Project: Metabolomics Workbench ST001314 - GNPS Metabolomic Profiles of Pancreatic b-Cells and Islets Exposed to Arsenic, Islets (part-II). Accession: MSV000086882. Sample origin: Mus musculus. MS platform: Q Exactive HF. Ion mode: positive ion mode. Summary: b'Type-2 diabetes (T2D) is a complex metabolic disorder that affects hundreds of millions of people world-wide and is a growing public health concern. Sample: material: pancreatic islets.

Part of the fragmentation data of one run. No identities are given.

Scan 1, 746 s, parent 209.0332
|| mass/charge || I(rel) ||
|| 84.9596 || 999 ||
|| 98.9866 || 51 ||
|| 100.9582 || 34 ||
|| 102.9701 || 143 ||
|| 120.9809 || 33 ||
|| 144.9898 || 91 ||
|| 162.9595 || 23 ||
|| 162.9973 || 257 ||
|| 177.0114 || 61 ||
|| 181.0059 || 35 ||

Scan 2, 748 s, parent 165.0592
|| mass/charge || I(rel) ||
|| 84.9596 || 999 ||
|| 102.9702 || 148 ||
|| 104.9483 || 169 ||
|| 106.9637 || 164 ||
|| 116.9857 || 74 ||
|| 120.0200 || 186 ||
|| 120.9807 || 54 ||
|| 121.0164 || 95 ||
|| 134.9963 || 74 ||
|| 138.0305 || 44 ||

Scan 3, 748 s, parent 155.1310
|| mass/charge || I(rel) ||
|| 60.0809 || 138 ||
|| 95.0083 || 62 ||
|| 99.0032 || 107 ||
|| 106.9434 || 163 ||
|| 108.9590 || 170 ||
|| 113.0188 || 999 ||
|| 122.9747 || 37 ||
|| 123.0032 || 95 ||
|| 127.0344 || 114 ||
|| 141.0134 || 565 ||

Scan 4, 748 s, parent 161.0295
|| mass/charge || I(rel) ||
|| 96.9375 || 146 ||
|| 113.0187 || 144 ||
|| 114.9482 || 107 ||
|| 115.0145 || 999 ||
|| 127.0345 || 421 ||
|| 129.0302 || 960 ||
|| 132.9584 || 141 ||
|| 133.0247 || 188 ||
|| 146.9731 || 135 ||
|| 147.0410 || 126 ||

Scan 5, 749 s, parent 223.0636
|| mass/charge || I(rel) ||
|| 84.9594 || 75 ||
|| 145.9658 || 121 ||
|| 149.0237 || 62 ||
|| 163.0282 || 85 ||
|| 163.9779 || 100 ||
|| 177.9635 || 101 ||
|| 191.0231 || 81 ||
|| 207.0325 || 232 ||
|| 209.0085 || 141 ||
|| 223.0623 || 999 ||

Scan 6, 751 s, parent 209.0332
|| mass/charge || I(rel) ||
|| 84.9597 || 999 ||
|| 98.9863 || 45 ||
|| 100.9584 || 33 ||
|| 102.9702 || 144 ||
|| 120.9809 || 39 ||
|| 144.9900 || 82 ||
|| 162.9982 || 259 ||
|| 177.0090 || 59 ||
|| 181.0053 || 38 ||
|| 181.1219 || 28 ||

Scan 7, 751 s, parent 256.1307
|| mass/charge || I(rel) ||
|| 84.9597 || 383 ||
|| 196.9198 || 664 ||
|| 210.1209 || 543 ||
|| 210.9506 || 711 ||
|| 214.9303 || 530 ||
|| 224.0643 || 331 ||
|| 226.0438 || 394 ||
|| 228.9610 || 313 ||
|| 241.9464 || 289 ||
|| 242.9296 || 999 ||

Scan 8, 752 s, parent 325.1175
|| mass/charge || I(rel) ||
|| 56.9650 || 122 ||
|| 148.9933 || 144 ||
|| 167.0031 || 96 ||
|| 269.0539 || 152 ||
|| 279.0172 || 125 ||
|| 297.0311 || 999 ||
|| 298.0343 || 137 ||
|| 299.0109 || 151 ||
|| 311.0445 || 121 ||
|| 315.0416 || 312 ||

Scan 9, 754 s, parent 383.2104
|| mass/charge || I(rel) ||
|| 56.9650 || 308 ||
|| 71.9519 || 66 ||
|| 195.0684 || 87 ||
|| 213.0797 || 708 ||
|| 227.0951 || 81 ||
|| 231.0904 || 999 ||
|| 245.1059 || 118 ||
|| 249.1009 || 181 ||
|| 351.1853 || 212 ||
|| 369.1953 || 218 ||

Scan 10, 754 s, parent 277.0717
|| mass/charge || I(rel) ||
|| 56.9651 || 128 ||
|| 164.0402 || 180 ||
|| 165.0485 || 204 ||
|| 179.1068 || 137 ||
|| 213.0802 || 182 ||
|| 217.0731 || 125 ||
|| 231.0881 || 603 ||
|| 235.1689 || 999 ||
|| 245.1512 || 193 ||
|| 277.0709 || 365 ||

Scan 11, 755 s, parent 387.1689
|| mass/charge || I(rel) ||
|| 167.0016 || 85 ||
|| 185.0119 || 379 ||
|| 203.0225 || 662 ||
|| 221.0328 || 209 ||
|| 227.0958 || 59 ||
|| 245.1057 || 179 ||
|| 355.1417 || 999 ||
|| 369.1952 || 57 ||
|| 373.1522 || 690 ||
|| 387.1650 || 214 ||

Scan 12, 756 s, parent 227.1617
|| mass/charge || I(rel) ||
|| 56.9650 || 290 ||
|| 84.9594 || 270 ||
|| 90.9767 || 684 ||
|| 130.9064 || 132 ||
|| 134.9589 || 118 ||
|| 180.9670 || 98 ||
|| 182.9900 || 108 ||
|| 195.0659 || 136 ||
|| 203.9382 || 84 ||
|| 213.0799 || 999 ||

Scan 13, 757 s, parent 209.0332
|| mass/charge || I(rel) ||
|| 84.9597 || 999 ||
|| 98.9867 || 54 ||
|| 100.9583 || 36 ||
|| 102.9702 || 143 ||
|| 120.9809 || 40 ||
|| 144.9903 || 92 ||
|| 162.9593 || 30 ||
|| 162.9979 || 255 ||
|| 177.0087 || 58 ||
|| 181.0056 || 34 ||

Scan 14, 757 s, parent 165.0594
|| mass/charge || I(rel) ||
|| 84.9596 || 999 ||
|| 91.9393 || 45 ||
|| 102.9702 || 143 ||
|| 104.9484 || 173 ||
|| 106.9637 || 180 ||
|| 116.9858 || 74 ||
|| 120.0200 || 196 ||
|| 120.9807 || 54 ||
|| 121.0164 || 94 ||
|| 134.9964 || 71 ||

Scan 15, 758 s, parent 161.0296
|| mass/charge || I(rel) ||
|| 96.9376 || 138 ||
|| 113.0186 || 130 ||
|| 114.9483 || 94 ||
|| 115.0145 || 999 ||
|| 127.0345 || 439 ||
|| 129.0301 || 962 ||
|| 132.9584 || 134 ||
|| 133.0248 || 158 ||
|| 146.9729 || 124 ||
|| 147.0406 || 112 ||

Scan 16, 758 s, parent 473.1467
|| mass/charge || I(rel) ||
|| 205.0232 || 37 ||
|| 266.9787 || 24 ||
|| 309.1237 || 9 ||
|| 409.1744 || 142 ||
|| 410.1795 || 17 ||
|| 417.0844 || 78 ||
|| 418.0808 || 8 ||
|| 473.1460 || 999 ||

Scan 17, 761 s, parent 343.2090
|| mass/charge || I(rel) ||
|| 84.9597 || 289 ||
|| 102.9704 || 38 ||
|| 149.0599 || 56 ||
|| 241.0386 || 81 ||
|| 279.0535 || 40 ||
|| 297.0647 || 375 ||
|| 311.0833 || 57 ||
|| 315.0738 || 61 ||
|| 315.8842 || 78 ||
|| 343.2103 || 999 ||

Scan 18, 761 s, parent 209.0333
|| mass/charge || I(rel) ||
|| 84.9597 || 999 ||
|| 98.9864 || 47 ||
|| 100.9584 || 34 ||
|| 102.9703 || 151 ||
|| 120.9813 || 34 ||
|| 144.9901 || 97 ||
|| 162.9595 || 26 ||
|| 162.9983 || 278 ||
|| 177.0089 || 62 ||
|| 181.0058 || 37 ||

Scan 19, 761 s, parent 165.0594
|| mass/charge || I(rel) ||
|| 84.9597 || 999 ||
|| 95.0491 || 125 ||
|| 102.9702 || 135 ||
|| 104.9484 || 191 ||
|| 106.9638 || 185 ||
|| 116.9858 || 77 ||
|| 120.0201 || 222 ||
|| 120.9807 || 52 ||
|| 121.0153 || 98 ||
|| 134.9965 || 72 ||

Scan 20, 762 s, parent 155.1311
|| mass/charge || I(rel) ||
|| 60.0809 || 174 ||
|| 95.0082 || 63 ||
|| 99.0031 || 95 ||
|| 106.9434 || 159 ||
|| 108.9589 || 166 ||
|| 113.0187 || 999 ||
|| 122.9747 || 39 ||
|| 123.0031 || 98 ||
|| 127.0344 || 109 ||
|| 141.0134 || 552 ||

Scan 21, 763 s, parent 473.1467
|| mass/charge || I(rel) ||
|| 61.0786 || 10 ||
|| 205.0236 || 40 ||
|| 266.9799 || 23 ||
|| 409.1770 || 123 ||
|| 410.1791 || 12 ||
|| 416.7154 || 12 ||
|| 417.0834 || 69 ||
|| 427.8176 || 13 ||
|| 430.4023 || 13 ||
|| 473.1447 || 999 ||

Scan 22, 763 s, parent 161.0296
|| mass/charge || I(rel) ||
|| 96.9375 || 142 ||
|| 113.0188 || 127 ||
|| 114.9484 || 92 ||
|| 115.0145 || 999 ||
|| 127.0345 || 394 ||
|| 129.0302 || 914 ||
|| 132.9584 || 111 ||
|| 133.0249 || 162 ||
|| 146.9725 || 117 ||
|| 147.0404 || 100 ||

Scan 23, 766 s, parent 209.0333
|| mass/charge || I(rel) ||
|| 84.9597 || 999 ||
|| 98.9866 || 55 ||
|| 100.9582 || 37 ||
|| 102.9702 || 135 ||
|| 116.9977 || 24 ||
|| 120.9810 || 30 ||
|| 144.9896 || 99 ||
|| 162.9959 || 248 ||
|| 177.0085 || 50 ||
|| 181.0047 || 30 ||

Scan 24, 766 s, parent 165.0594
|| mass/charge || I(rel) ||
|| 84.9596 || 999 ||
|| 102.9701 || 134 ||
|| 104.9483 || 195 ||
|| 106.9637 || 200 ||
|| 116.9857 || 74 ||
|| 120.0199 || 224 ||
|| 120.9809 || 48 ||
|| 121.0163 || 103 ||
|| 134.9964 || 70 ||
|| 138.0305 || 50 ||

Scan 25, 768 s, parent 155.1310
|| mass/charge || I(rel) ||
|| 60.0809 || 179 ||
|| 95.0085 || 55 ||
|| 99.0032 || 95 ||
|| 106.9435 || 160 ||
|| 108.9589 || 166 ||
|| 113.0188 || 999 ||
|| 122.9744 || 40 ||
|| 123.0028 || 87 ||
|| 127.0344 || 122 ||
|| 141.0134 || 542 ||

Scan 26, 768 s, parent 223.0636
|| mass/charge || I(rel) ||
|| 84.9600 || 235 ||
|| 145.9661 || 353 ||
|| 149.0233 || 169 ||
|| 163.0276 || 305 ||
|| 163.9777 || 335 ||
|| 177.9632 || 345 ||
|| 191.0238 || 250 ||
|| 207.0331 || 210 ||
|| 209.0122 || 156 ||
|| 223.0597 || 999 ||

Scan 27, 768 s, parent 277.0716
|| mass/charge || I(rel) ||
|| 84.9594 || 104 ||
|| 140.1387 || 139 ||
|| 220.9056 || 68 ||
|| 231.0519 || 104 ||
|| 245.1518 || 65 ||
|| 248.9334 || 99 ||
|| 262.9281 || 110 ||
|| 262.9856 || 81 ||
|| 263.9418 || 60 ||
|| 277.0697 || 999 ||

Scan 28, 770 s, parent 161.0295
|| mass/charge || I(rel) ||
|| 96.9375 || 136 ||
|| 113.0188 || 135 ||
|| 114.9482 || 94 ||
|| 115.0145 || 999 ||
|| 127.0345 || 415 ||
|| 129.0302 || 913 ||
|| 132.9589 || 135 ||
|| 133.0248 || 161 ||
|| 146.9729 || 130 ||
|| 147.0406 || 105 ||

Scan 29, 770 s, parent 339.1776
|| mass/charge || I(rel) ||
|| 180.0350 || 250 ||
|| 205.0788 || 26 ||
|| 221.0260 || 17 ||
|| 221.0742 || 330 ||
|| 222.0748 || 18 ||
|| 307.1832 || 40 ||
|| 311.0470 || 67 ||
|| 321.1414 || 59 ||
|| 329.0584 || 21 ||
|| 339.1743 || 999 ||

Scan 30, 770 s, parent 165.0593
|| mass/charge || I(rel) ||
|| 84.9596 || 999 ||
|| 102.9701 || 150 ||
|| 104.9483 || 207 ||
|| 106.9637 || 208 ||
|| 116.9857 || 75 ||
|| 120.0200 || 246 ||
|| 120.9805 || 65 ||
|| 121.0163 || 115 ||
|| 134.9963 || 79 ||
|| 138.0305 || 55 ||
